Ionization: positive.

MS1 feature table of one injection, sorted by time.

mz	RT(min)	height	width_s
589.546	15.17	2.8e1	6
570.597	15.17	2.4e1	4
686.640	15.17	1.8e1	5
508.268	15.17	1.6e1	6
468.453	15.18	3.5e1	17
100.960	15.18	2.7e1	6
527.537	15.18	2.5e1	10
692.694	15.18	1.9e1	8
690.695	15.18	1.6e1	4
112.969	15.18	1.2e1	8
142.990	15.19	5.2e1	15
465.260	15.19	5.1e1	4
572.511	15.19	3.5e1	8
183.970	15.19	2.8e1	4
575.537	15.19	2.1e1	4
647.451	15.19	1.3e1	3
546.507	15.20	5.3e1	10
507.277	15.20	4.6e1	5
146.979	15.20	3.3e1	5
541.556	15.20	2.8e1	8
584.510	15.20	2.3e1	4
672.634	15.20	2.2e1	3
513.517	15.20	2.0e1	5
110.522	15.20	1.4e1	7
622.625	15.20	5.1e1	3
616.579	15.20	4.6e1	12
588.546	15.20	4.0e1	4
621.609	15.20	2.9e1	6
500.515	15.20	2.3e1	7
510.391	15.20	2.1e1	8
541.542	15.20	1.9e1	3
514.536	15.20	1.8e1	3
506.468	15.21	4.7e1	7
581.581	15.21	3.0e1	10
549.531	15.21	2.7e1	7
598.629	15.21	2.2e1	5
601.539	15.21	1.9e1	3
158.961	15.21	1.9e1	4
659.641	15.21	1.7e1	3
610.619	15.22	4.4e1	5
662.660	15.22	4.3e1	7
101.010	15.22	4.2e1	36
595.600	15.22	3.6e1	9
518.479	15.22	3.6e1	4
492.449	15.22	3.4e1	10
511.502	15.22	3.0e1	8
163.991	15.22	2.0e1	7
578.203	15.22	1.5e1	5
539.196	15.23	3.4e1	6
603.558	15.23	2.9e1	3
617.590	15.23	2.2e1	4
494.807	15.23	2.1e1	5
472.340	15.23	1.8e1	7
519.471	15.23	1.4e1	4
270.098	15.23	1.1e1	4
606.599	15.24	5.7e1	5
664.675	15.24	3.9e1	8
535.506	15.24	3.5e1	7
547.500	15.24	2.4e1	6
684.644	15.24	2.3e1	8
642.599	15.24	2.3e1	4
507.266	15.25	5.0e1	8
523.502	15.25	4.0e1	8
624.642	15.25	3.9e1	6
615.577	15.25	1.7e1	6
611.640	15.25	1.7e1	4
188.978	15.25	1.5e1	12
712.648	15.25	1.1e1	3
568.578	15.25	5.9e1	10
494.474	15.25	5.5e1	5
146.979	15.25	3.4e1	3
558.505	15.25	3.1e1	4
556.550	15.25	3.1e1	5
509.497	15.25	3.0e1	3
183.966	15.25	2.8e1	4
165.992	15.26	5.3e1	15
471.330	15.26	4.2e1	9
525.512	15.26	3.7e1	5
369.299	15.26	3.5e1	5
117.963	15.26	3.2e1	35
137.969	15.26	2.7e1	9
686.666	15.26	2.6e1	9
499.504	15.26	2.3e1	4
688.690	15.26	2.0e1	4
311.255	15.26	1.6e1	5
110.519	15.26	1.2e1	26
113.967	15.27	5.5e1	10
600.548	15.27	3.6e1	11
604.581	15.28	6.3e1	5
241.883	15.28	3.3e1	14
542.560	15.28	3.3e1	7
689.660	15.28	1.4e1	4
496.487	15.29	6.4e1	16
484.489	15.29	4.9e1	16
630.596	15.29	3.4e1	6
528.542	15.29	3.1e1	6
527.226	15.29	2.8e1	4
167.987	15.29	2.6e1	7
481.456	15.29	1.9e1	4
591.577	15.30	3.1e1	12
574.542	15.31	6.3e1	8
138.976	15.31	4.5e1	8
563.537	15.31	4.1e1	6
589.544	15.31	2.8e1	6
678.683	15.31	2.6e1	5
440.428	15.31	1.4e1	6
554.423	15.31	1.2e1	3
580.578	15.31	6.0e1	5
618.604	15.31	5.4e1	3
482.468	15.31	5.3e1	27
558.508	15.31	4.4e1	5
567.572	15.31	4.4e1	6
660.632	15.31	3.9e1	5
581.585	15.31	3.8e1	4
509.484	15.31	3.1e1	6
413.278	15.31	2.8e1	3
611.650	15.31	2.1e1	5
615.566	15.31	1.6e1	2
724.649	15.31	1.4e1	3
111.277	15.31	1.2e1	9
506.480	15.32	4.6e1	5
593.275	15.32	4.5e1	6
559.128	15.32	2.8e1	4
450.386	15.32	2.2e1	4
665.678	15.32	2.1e1	4
495.476	15.32	2.1e1	3
560.128	15.32	1.7e1	3
560.517	15.33	6.1e1	15
506.469	15.33	4.5e1	7
553.549	15.33	4.0e1	10
523.514	15.33	3.7e1	8
539.535	15.33	3.6e1	7
581.571	15.33	2.9e1	3
700.670	15.33	2.5e1	6
690.685	15.33	2.4e1	3
610.623	15.34	6.1e1	4
546.498	15.34	5.4e1	3
115.964	15.34	5.4e1	5
602.560	15.34	5.3e1	4
658.631	15.34	3.5e1	6
583.601	15.34	2.5e1	8
422.356	15.34	1.8e1	6
529.256	15.34	1.6e1	3
444.468	15.34	1.1e1	7
634.623	15.35	5.9e1	19
618.589	15.35	5.5e1	5
579.559	15.35	3.6e1	7
492.460	15.35	3.5e1	6
527.234	15.35	3.3e1	4
664.664	15.35	3.3e1	5
511.513	15.35	2.8e1	4
313.270	15.35	2.2e1	4
140.957	15.35	2.1e1	4
542.468	15.35	1.7e1	5
142.990	15.36	4.9e1	18
662.648	15.36	3.9e1	5
456.447	15.36	1.9e1	5
109.520	15.36	1.9e1	13
124.966	15.36	1.2e1	3
539.197	15.36	3.3e1	12
584.523	15.36	2.7e1	4
623.631	15.36	2.7e1	11
661.657	15.36	2.5e1	6
544.497	15.36	2.5e1	4
569.585	15.36	2.4e1	5
639.668	15.36	1.9e1	4
163.993	15.36	1.7e1	7
726.697	15.36	1.2e1	3
145.957	15.37	6.6e1	12
610.617	15.37	5.0e1	5
497.489	15.37	3.0e1	6
154.973	15.37	2.8e1	5
490.436	15.37	2.1e1	15
545.489	15.37	1.7e1	5
616.588	15.38	4.6e1	8
595.592	15.38	3.7e1	4
666.674	15.38	3.1e1	4
527.243	15.38	3.0e1	4
125.972	15.38	1.8e1	10
457.334	15.38	1.3e1	4
503.422	15.38	1.2e1	3
243.888	15.39	5.5e1	25
547.511	15.39	2.7e1	13
167.987	15.39	1.9e1	10
311.260	15.39	1.7e1	8
172.978	15.39	1.5e1	6
149.941	15.39	1.4e1	4
618.600	15.40	6.1e1	3
507.276	15.40	5.1e1	9
637.643	15.40	2.8e1	4
533.495	15.40	2.2e1	5
648.640	15.41	5.0e1	16
600.548	15.41	4.1e1	5
674.669	15.41	3.5e1	4
427.298	15.41	3.5e1	4
492.464	15.41	2.9e1	5
700.655	15.41	1.8e1	5
399.312	15.41	1.7e1	3
520.489	15.42	6.7e1	5
582.587	15.42	5.9e1	8
383.283	15.42	4.1e1	11
614.566	15.42	4.0e1	11
591.558	15.42	3.2e1	4
629.589	15.42	2.3e1	4
464.428	15.42	2.1e1	4
571.487	15.42	1.2e1	6
558.497	15.42	5.0e1	8
138.980	15.42	4.1e1	7
507.476	15.42	2.5e1	3
101.964	15.42	1.5e1	6
442.446	15.42	1.3e1	5
624.643	15.43	4.2e1	3
660.633	15.43	4.2e1	3
146.984	15.43	3.5e1	13
672.657	15.43	3.4e1	6
470.466	15.43	3.0e1	3
539.533	15.44	5.0e1	5
577.557	15.44	4.6e1	6
595.602	15.44	4.6e1	13
146.980	15.44	3.7e1	13
504.451	15.44	3.3e1	13
454.447	15.44	2.5e1	10
137.965	15.44	2.2e1	7
716.674	15.44	1.8e1	3
519.464	15.44	1.7e1	6
699.657	15.44	1.6e1	4
170.091	15.44	1.1e1	5
586.548	15.45	4.6e1	3
539.526	15.45	4.2e1	6
589.555	15.45	4.2e1	13
158.970	15.45	2.8e1	5
598.614	15.45	2.4e1	4
102.093	15.45	1.6e1	5
525.521	15.46	4.8e1	22
113.965	15.46	4.6e1	24
593.581	15.46	3.6e1	18
700.681	15.46	2.5e1	6
714.674	15.46	1.9e1	4
685.654	15.46	1.5e1	7
532.489	15.47	5.0e1	7
638.646	15.47	4.4e1	9
672.642	15.47	3.9e1	5
611.639	15.47	3.1e1	4
453.788	15.47	2.8e1	12
514.542	15.47	2.8e1	8
570.491	15.47	2.6e1	5
530.472	15.47	2.3e1	3
186.981	15.47	6.4e1	27
567.577	15.47	5.2e1	4
572.511	15.47	4.5e1	9
609.622	15.47	4.1e1	6
688.677	15.47	3.3e1	8
478.433	15.47	2.2e1	5
698.675	15.47	2.1e1	4
494.812	15.47	2.0e1	10
728.699	15.47	1.5e1	4
664.673	15.48	5.0e1	9
623.633	15.48	4.0e1	5
603.567	15.48	3.4e1	6
690.687	15.48	2.6e1	4
526.533	15.49	6.6e1	19
551.538	15.49	5.6e1	13
674.657	15.49	3.6e1	5
140.963	15.49	2.7e1	5
513.517	15.49	2.4e1	4
284.914	15.49	2.2e1	5
481.444	15.49	1.7e1	6
102.506	15.49	1.5e1	12
638.659	15.50	4.8e1	6
619.586	15.50	3.4e1	6
514.522	15.50	2.9e1	13
533.486	15.50	2.7e1	3
483.479	15.50	2.3e1	9
539.182	15.50	2.0e1	5
302.902	15.50	1.9e1	5
399.311	15.50	1.7e1	3
506.469	15.51	5.3e1	30
662.653	15.51	5.2e1	8
579.570	15.51	5.0e1	12
676.678	15.51	3.8e1	10
492.455	15.51	3.1e1	5
666.703	15.51	2.8e1	4
427.283	15.51	2.8e1	4
587.538	15.51	2.5e1	7
673.654	15.51	2.3e1	8
178.989	15.51	2.0e1	6
485.485	15.51	1.8e1	7
494.474	15.52	4.6e1	11
654.616	15.52	3.9e1	7
528.545	15.52	2.7e1	9
559.497	15.52	1.9e1	7
491.433	15.52	1.3e1	7
670.638	15.53	2.7e1	5
696.638	15.53	2.2e1	5
207.016	15.53	1.6e1	7
529.255	15.53	1.4e1	5
565.556	15.53	6.2e1	9
496.491	15.53	5.8e1	5
551.544	15.53	5.4e1	3
577.552	15.53	4.2e1	7
497.491	15.53	3.3e1	9
718.702	15.53	2.6e1	5
495.474	15.53	2.4e1	5
456.446	15.53	2.1e1	5
703.679	15.53	1.9e1	4
507.482	15.53	1.9e1	3
726.686	15.53	1.4e1	4
650.645	15.54	6.2e1	5
553.549	15.54	4.8e1	5
686.642	15.54	4.1e1	6
603.563	15.54	3.9e1	5
165.993	15.54	3.3e1	17
656.607	15.54	3.3e1	6
616.570	15.55	5.7e1	5
523.508	15.55	4.5e1	12
535.506	15.55	3.5e1	16
611.630	15.55	2.9e1	5
313.911	15.55	1.9e1	5
731.720	15.55	1.1e1	7
105.953	15.55	1.1e1	6
511.510	15.56	3.7e1	4
284.919	15.56	1.7e1	3
641.591	15.56	1.5e1	6
699.655	15.56	1.3e1	8
146.983	15.57	3.6e1	4
499.499	15.57	1.9e1	4
652.666	15.58	3.3e1	4
645.611	15.58	3.0e1	8
185.984	15.58	1.5e1	9
648.646	15.58	6.2e1	12
660.643	15.58	4.9e1	19
633.615	15.58	3.8e1	8
637.652	15.58	3.5e1	5
716.723	15.58	1.6e1	3
136.019	15.58	1.5e1	4
430.441	15.58	1.3e1	5
496.484	15.59	6.3e1	4
138.977	15.59	3.5e1	8
480.457	15.59	3.2e1	3
692.713	15.59	2.9e1	6
226.947	15.59	2.2e1	7
137.968	15.59	1.9e1	5
156.990	15.59	1.2e1	3
506.256	15.60	2.1e1	6
458.478	15.60	1.4e1	4
647.626	15.61	3.6e1	5
147.944	15.61	1.7e1	5
732.735	15.61	1.2e1	5
512.514	15.62	6.8e1	31
563.537	15.62	5.8e1	20
577.549	15.62	4.9e1	6
591.565	15.62	4.8e1	5
100.959	15.62	2.7e1	9
613.547	15.62	2.2e1	4
476.416	15.62	1.1e1	9
541.564	15.63	3.8e1	6
575.530	15.63	3.6e1	8
158.968	15.63	3.2e1	3
640.594	15.63	2.9e1	4
513.524	15.63	2.5e1	6
669.630	15.63	1.8e1	7
142.989	15.64	4.2e1	15
649.640	15.64	2.7e1	3
223.987	15.64	6.6e1	9
494.467	15.64	5.3e1	7
480.461	15.64	3.8e1	3
226.955	15.64	3.0e1	4
716.701	15.64	2.7e1	4
671.641	15.64	2.4e1	4
537.525	15.65	4.5e1	8
527.526	15.65	3.3e1	9
583.595	15.65	3.0e1	5
223.992	15.66	5.9e1	7
544.483	15.66	3.1e1	5
625.640	15.66	3.0e1	10
530.457	15.66	2.5e1	4
706.700	15.66	2.4e1	6
245.877	15.66	1.5e1	5
313.905	15.66	1.4e1	7
605.581	15.67	5.2e1	14
539.533	15.67	4.9e1	5
523.503	15.67	4.4e1	8
532.482	15.67	4.1e1	2
645.608	15.67	2.8e1	5
712.673	15.67	2.0e1	8
383.281	15.67	1.6e1	6
393.295	15.67	1.1e1	6
674.660	15.68	5.1e1	8
525.525	15.68	5.1e1	6
614.569	15.68	5.0e1	11
642.585	15.68	3.8e1	8
688.675	15.68	3.4e1	7
470.468	15.68	3.1e1	10
649.648	15.68	2.9e1	3
188.981	15.68	1.1e1	6
165.990	15.69	3.0e1	5
136.023	15.69	1.8e1	4
582.593	15.69	6.8e1	19
525.517	15.69	4.6e1	5
581.594	15.69	4.5e1	3
